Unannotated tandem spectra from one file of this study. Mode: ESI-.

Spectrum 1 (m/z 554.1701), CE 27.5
> (403.139 6)
> (392.181 17)
> (391.177 5)
> (362.168 5)
> (224.069 13)
> (195.066 5)
> (180.079 11)
> (179.071 13)
> (135.045 5)
> (120.012 100)

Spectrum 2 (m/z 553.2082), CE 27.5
> (553.209 25)
> (531.246 7)
> (505.184 26)
> (369.135 21)
> (357.133 17)
> (339.088 20)
> (327.087 14)
> (165.055 39)
> (150.032 16)
> (135.045 100)
> (134.038 6)
> (107.050 17)
> (85.029 5)
> (59.014 18)

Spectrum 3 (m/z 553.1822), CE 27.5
> (96.960 100)

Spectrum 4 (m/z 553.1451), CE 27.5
> (96.960 100)

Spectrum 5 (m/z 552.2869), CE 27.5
> (502.293 67)
> (478.294 41)
> (277.217 100)
> (253.218 85)
> (224.069 6)
> (135.027 5)
> (128.985 5)
> (83.018 5)
> (78.959 13)
> (59.014 10)

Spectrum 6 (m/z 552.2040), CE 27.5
> (552.204 100)
> (418.165 6)
> (310.038 5)
> (255.233 31)
> (196.895 20)
> (181.907 9)
> (180.899 6)
> (179.892 5)
> (178.884 6)
> (152.995 47)
> (141.960 9)
> (115.920 6)
> (78.959 46)

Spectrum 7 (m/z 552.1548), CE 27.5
> (357.133 5)
> (222.053 9)
> (120.012 100)

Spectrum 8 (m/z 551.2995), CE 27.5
> (551.298 100)
> (448.785 10)
> (141.825 12)
> (139.033 9)
> (107.111 11)
> (53.061 8)

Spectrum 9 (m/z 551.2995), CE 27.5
> (551.300 100)
> (255.233 58)
> (198.968 27)
> (194.776 24)
> (172.128 27)
> (154.004 25)
> (89.019 27)
> (60.054 20)
> (57.995 19)

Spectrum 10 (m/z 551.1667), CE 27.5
> (96.960 100)

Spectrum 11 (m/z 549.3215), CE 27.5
> (499.329 100)
> (490.247 6)
> (489.342 15)
> (358.213 11)
> (342.146 15)
> (247.145 61)
> (223.145 8)
> (134.061 22)
> (133.053 7)
> (59.014 19)

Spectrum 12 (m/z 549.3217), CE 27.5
> (499.329 100)
> (358.215 8)
> (342.146 16)
> (247.145 55)
> (223.146 6)
> (134.061 20)
> (133.054 6)

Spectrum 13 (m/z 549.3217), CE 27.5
> (499.329 100)
> (454.272 6)
> (385.203 5)
> (358.214 7)
> (342.145 14)
> (247.145 57)
> (223.145 9)
> (134.061 18)
> (133.053 8)

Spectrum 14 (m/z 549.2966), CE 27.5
> (96.960 100)

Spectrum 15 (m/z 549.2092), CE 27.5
> (549.210 100)
> (335.126 7)
> (309.147 7)
> (294.124 7)
> (203.103 8)
> (192.067 9)
> (185.093 15)
> (178.051 7)
> (165.056 51)
> (164.035 5)
> (150.032 33)
> (149.024 8)
> (128.035 19)
> (123.045 18)

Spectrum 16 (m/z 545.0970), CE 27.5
> (545.096 32)
> (501.235 6)
> (116.928 100)
> (115.921 10)
> (100.934 12)
> (99.925 7)
> (59.014 11)

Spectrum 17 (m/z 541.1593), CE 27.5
> (116.928 100)
> (99.926 5)
> (59.014 6)

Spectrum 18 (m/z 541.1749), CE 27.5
> (120.996 100)

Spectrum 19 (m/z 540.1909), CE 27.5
> (250.071 5)
> (245.093 31)
> (206.082 46)
> (203.083 22)
> (164.072 52)
> (147.045 9)
> (134.061 5)
> (120.012 100)
> (85.029 4)
> (74.025 13)
> (58.030 4)

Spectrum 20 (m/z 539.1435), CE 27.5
> (117.020 9)
> (116.928 100)
> (75.009 5)

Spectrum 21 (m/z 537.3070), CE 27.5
> (537.306 100)
> (519.295 27)
> (454.950 12)
> (427.249 25)
> (403.248 85)
> (388.225 17)
> (314.745 15)
> (196.824 13)
> (175.039 16)
> (159.166 11)
> (59.014 49)

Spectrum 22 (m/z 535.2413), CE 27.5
> (472.245 100)
> (350.209 26)
> (341.088 6)
> (308.198 44)
> (285.113 8)
> (179.035 11)
> (175.040 7)
> (174.032 6)
> (163.040 5)
> (161.024 21)
> (135.045 5)
> (121.030 4)
> (96.960 10)
> (61.988 16)

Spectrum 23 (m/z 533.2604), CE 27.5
> (533.257 100)
> (491.244 18)
> (329.198 5)
> (161.046 10)
> (113.024 30)
> (101.024 54)
> (99.008 7)
> (95.013 3)
> (89.024 13)
> (85.029 24)
> (83.014 16)
> (73.029 18)
> (71.014 51)
> (59.014 68)

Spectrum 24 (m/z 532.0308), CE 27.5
> (442.035 29)
> (426.040 13)
> (398.046 100)
> (368.036 27)
> (293.984 15)
> (290.996 70)
> (247.977 13)
> (236.985 26)
> (219.983 57)
> (148.053 40)
> (121.029 39)
> (108.022 15)
> (104.928 16)
> (103.920 53)

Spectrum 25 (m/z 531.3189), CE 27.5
> (503.321 5)
> (381.287 22)
> (267.160 4)
> (224.104 7)
> (223.144 4)
> (222.161 5)
> (157.098 6)
> (129.103 9)
> (121.029 100)

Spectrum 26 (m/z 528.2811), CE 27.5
> (249.186 100)
> (242.153 16)
> (231.982 14)

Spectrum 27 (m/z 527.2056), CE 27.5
> (59.014 100)

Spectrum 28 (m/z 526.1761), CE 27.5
> (526.174 71)
> (391.120 10)
> (243.069 5)
> (195.066 6)
> (181.051 14)
> (179.071 57)
> (165.055 100)
> (164.048 13)
> (151.040 11)
> (150.032 40)
> (120.012 4)

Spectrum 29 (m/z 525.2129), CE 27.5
> (525.217 17)
> (477.195 23)
> (447.185 8)
> (341.140 5)
> (341.102 4)
> (329.140 10)
> (314.116 12)
> (313.145 11)
> (299.093 4)
> (165.056 18)
> (135.045 100)
> (134.037 15)
> (107.050 16)

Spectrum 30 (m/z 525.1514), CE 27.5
> (509.781 5)
> (441.348 4)
> (262.072 100)
> (254.810 4)
> (202.051 65)
> (200.072 25)
> (172.076 28)
> (156.082 6)
> (75.008 5)
> (71.971 4)

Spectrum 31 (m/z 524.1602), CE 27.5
> (373.128 17)
> (362.132 8)
> (120.012 100)

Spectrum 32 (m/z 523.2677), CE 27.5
> (523.274 100)
> (381.010 52)
> (181.948 41)
> (177.041 46)
> (172.148 40)
> (52.054 38)

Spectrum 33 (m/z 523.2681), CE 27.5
> (523.271 100)
> (419.193 20)
> (368.165 22)
> (348.680 21)
> (252.852 21)
> (243.015 18)
> (169.063 17)
> (165.851 19)
> (56.901 16)

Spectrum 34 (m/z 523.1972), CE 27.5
> (523.199 16)
> (475.177 28)
> (339.123 7)
> (327.124 9)
> (312.100 8)
> (309.077 9)
> (293.119 7)
> (165.056 22)
> (135.045 100)
> (134.037 16)
> (107.050 21)

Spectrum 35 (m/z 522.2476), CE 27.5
> (522.245 54)
> (461.003 11)
> (381.279 12)
> (325.202 34)
> (293.175 100)
> (275.166 15)
> (249.186 53)
> (225.163 10)
> (205.783 10)
> (200.850 10)
> (177.931 10)
> (137.933 10)
> (104.033 10)
> (60.083 9)

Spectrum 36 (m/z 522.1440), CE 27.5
> (357.134 5)
> (222.053 5)
> (120.012 100)

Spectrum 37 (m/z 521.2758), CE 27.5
> (521.282 100)
> (479.265 16)
> (461.254 21)
> (317.212 17)
> (299.202 15)
> (287.202 43)
> (116.928 21)
> (113.024 31)
> (101.024 42)
> (89.024 14)
> (85.029 23)
> (73.029 28)
> (71.014 36)
> (59.014 94)

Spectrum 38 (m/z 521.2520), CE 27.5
> (521.250 100)
> (329.867 18)
> (210.006 19)
> (85.954 18)

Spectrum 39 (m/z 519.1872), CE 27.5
> (519.185 54)
> (501.480 8)
> (399.145 41)
> (320.826 7)
> (293.105 10)
> (233.081 31)
> (218.058 42)
> (203.035 31)
> (181.051 14)
> (166.027 49)
> (59.014 100)

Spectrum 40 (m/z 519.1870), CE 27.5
> (284.612 5)
> (267.087 6)
> (262.345 5)
> (257.472 4)
> (118.579 5)
> (104.206 4)
> (65.863 4)
> (59.014 100)

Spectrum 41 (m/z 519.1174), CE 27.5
> (519.117 31)
> (475.128 4)
> (116.928 100)
> (115.921 14)
> (100.933 14)
> (99.926 6)
> (59.014 7)

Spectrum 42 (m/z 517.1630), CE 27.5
> (175.047 45)
> (173.045 5)
> (132.041 100)
> (115.015 8)
> (89.036 91)
> (72.009 12)

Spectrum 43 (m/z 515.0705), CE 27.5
> (417.104 23)
> (193.051 8)
> (123.045 8)
> (96.960 100)

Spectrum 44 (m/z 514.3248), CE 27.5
> (514.325 8)
> (61.988 100)

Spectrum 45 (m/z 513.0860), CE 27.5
> (513.087 30)
> (171.006 11)
> (170.970 100)
> (152.959 76)
> (133.014 10)
> (96.969 5)
> (78.959 11)
> (72.993 27)

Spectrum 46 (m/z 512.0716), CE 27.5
> (414.104 19)
> (136.040 19)
> (96.960 100)

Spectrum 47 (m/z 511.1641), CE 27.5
> (120.996 100)
> (59.014 4)

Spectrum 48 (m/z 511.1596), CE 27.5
> (96.960 100)

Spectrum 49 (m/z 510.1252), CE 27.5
> (167.035 4)
> (61.988 100)

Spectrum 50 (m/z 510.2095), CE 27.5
> (168.038 6)
> (167.035 10)
> (152.012 7)
> (61.988 100)

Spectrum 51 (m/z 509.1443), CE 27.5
> (249.124 5)
> (96.960 100)

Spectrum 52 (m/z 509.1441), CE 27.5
> (249.124 5)
> (96.960 100)

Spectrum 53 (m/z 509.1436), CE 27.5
> (249.124 9)
> (96.960 100)

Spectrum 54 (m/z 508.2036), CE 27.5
> (61.988 100)

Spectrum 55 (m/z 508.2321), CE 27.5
> (508.232 77)
> (311.189 10)
> (293.177 36)
> (274.151 5)
> (267.197 100)
> (249.186 6)
> (223.207 5)

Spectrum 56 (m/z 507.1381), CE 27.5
> (96.960 100)
> (78.959 4)

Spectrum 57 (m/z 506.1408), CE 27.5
> (341.108 6)
> (253.035 5)
> (165.055 100)
> (164.072 55)
> (147.045 18)
> (123.045 37)
> (96.960 4)
> (63.962 7)

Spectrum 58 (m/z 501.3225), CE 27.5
> (501.322 100)
> (483.312 21)
> (457.336 1)
> (441.300 3)
> (439.319 3)
> (421.312 4)
> (393.318 1)
> (157.204 1)
> (112.083 1)
> (71.050 1)

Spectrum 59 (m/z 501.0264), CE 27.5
> (359.014 61)
> (217.003 100)
> (201.025 42)
> (174.992 19)
> (59.014 43)

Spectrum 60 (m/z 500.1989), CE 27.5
> (61.988 100)

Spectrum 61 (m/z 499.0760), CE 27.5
> (401.109 8)
> (96.960 100)

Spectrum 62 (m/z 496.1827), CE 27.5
> (164.072 100)
> (147.045 39)
> (72.009 8)

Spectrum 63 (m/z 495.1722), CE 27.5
> (495.169 100)
> (453.163 49)
> (221.066 18)
> (167.035 83)
> (161.045 30)
> (152.011 31)
> (135.045 73)
> (113.024 40)
> (101.024 60)
> (89.024 41)
> (85.029 27)
> (73.030 23)
> (71.014 67)
> (59.014 98)

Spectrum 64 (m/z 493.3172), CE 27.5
> (493.316 100)
> (478.290 27)
> (391.213 19)
> (379.797 14)
> (151.960 12)
> (142.158 15)
> (133.030 30)
> (64.914 12)
> (54.056 10)

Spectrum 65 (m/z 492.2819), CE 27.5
> (78.959 5)
> (61.988 100)

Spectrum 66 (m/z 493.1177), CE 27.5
> (211.043 6)
> (120.996 100)

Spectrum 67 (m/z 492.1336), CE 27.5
> (120.012 100)

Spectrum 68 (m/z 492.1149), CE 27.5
> (429.119 96)
> (369.098 43)
> (325.108 41)
> (310.085 40)
> (309.076 21)
> (295.061 100)
> (294.090 12)
> (294.054 10)
> (293.082 13)
> (280.073 11)
> (279.066 22)
> (278.058 14)
> (277.051 21)
> (61.988 85)

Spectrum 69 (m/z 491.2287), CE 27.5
> (207.110 6)
> (152.996 52)
> (97.896 7)
> (78.959 26)
> (71.019 5)
> (61.988 12)
> (59.014 100)
> (54.069 6)

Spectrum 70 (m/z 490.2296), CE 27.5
> (61.988 100)

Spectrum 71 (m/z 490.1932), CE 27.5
> (61.988 100)
> (59.014 7)

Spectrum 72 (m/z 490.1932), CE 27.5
> (61.988 100)

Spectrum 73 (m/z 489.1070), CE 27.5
> (489.107 33)
> (445.116 7)
> (116.928 100)
> (115.920 17)
> (100.934 14)
> (59.014 11)

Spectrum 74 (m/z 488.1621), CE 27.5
> (146.046 100)
> (145.061 5)
> (128.035 35)
> (102.056 31)

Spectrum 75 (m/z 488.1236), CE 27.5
> (488.122 20)
> (264.070 100)
> (249.046 10)
> (234.113 17)
> (234.023 18)
> (232.098 86)
> (219.089 24)
> (217.074 78)
> (215.058 9)
> (202.051 16)
> (179.071 32)
> (164.048 31)
> (98.007 29)
> (96.960 28)

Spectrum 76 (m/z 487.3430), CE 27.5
> (487.347 100)
> (400.806 10)
> (152.979 8)
> (108.918 8)
> (94.013 7)
> (71.014 7)
> (50.026 7)

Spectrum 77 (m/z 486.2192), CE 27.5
> (61.988 100)

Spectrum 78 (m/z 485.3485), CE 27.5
> (485.346 100)
> (464.436 12)
> (315.254 11)
> (306.710 12)
> (252.233 11)
> (187.913 11)
> (187.097 86)
> (151.144 10)
> (125.097 91)

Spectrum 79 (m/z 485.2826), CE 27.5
> (485.283 100)
> (470.257 1)
> (469.253 2)

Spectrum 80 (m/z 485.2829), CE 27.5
> (485.283 100)
> (297.086 4)
> (293.993 4)
> (176.118 4)
> (61.082 3)

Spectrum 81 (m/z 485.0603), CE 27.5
> (139.040 5)
> (96.960 100)

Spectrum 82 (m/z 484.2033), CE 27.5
> (61.988 100)

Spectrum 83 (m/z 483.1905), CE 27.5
> (483.189 8)
> (285.161 100)

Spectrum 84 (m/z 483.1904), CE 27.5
> (483.193 9)
> (285.161 100)

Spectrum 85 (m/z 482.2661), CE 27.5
> (482.267 100)
> (368.185 60)
> (367.183 14)
> (340.191 35)
> (338.174 5)
> (293.882 5)
> (269.109 5)
> (205.159 10)
> (163.027 10)
> (162.019 20)
> (150.019 31)
> (148.040 6)
> (136.041 5)
> (61.988 5)

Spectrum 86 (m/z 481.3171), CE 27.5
> (59.014 100)

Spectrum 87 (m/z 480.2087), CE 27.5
> (61.988 100)

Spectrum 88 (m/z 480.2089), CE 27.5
> (96.960 11)
> (61.988 100)

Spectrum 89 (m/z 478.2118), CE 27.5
> (478.211 100)
> (391.180 10)
> (373.168 4)
> (357.192 8)
> (277.111 35)
> (241.091 10)
> (207.103 2)
> (203.092 18)
> (195.085 2)
> (173.082 27)
> (165.055 2)
> (139.076 5)
> (109.066 4)
> (85.012 2)

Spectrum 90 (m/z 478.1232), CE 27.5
> (96.960 100)

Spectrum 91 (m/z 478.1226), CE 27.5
> (380.157 5)
> (96.960 100)

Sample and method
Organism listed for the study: Selaginella moellendorffii
Mass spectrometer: Q Exactive
Project: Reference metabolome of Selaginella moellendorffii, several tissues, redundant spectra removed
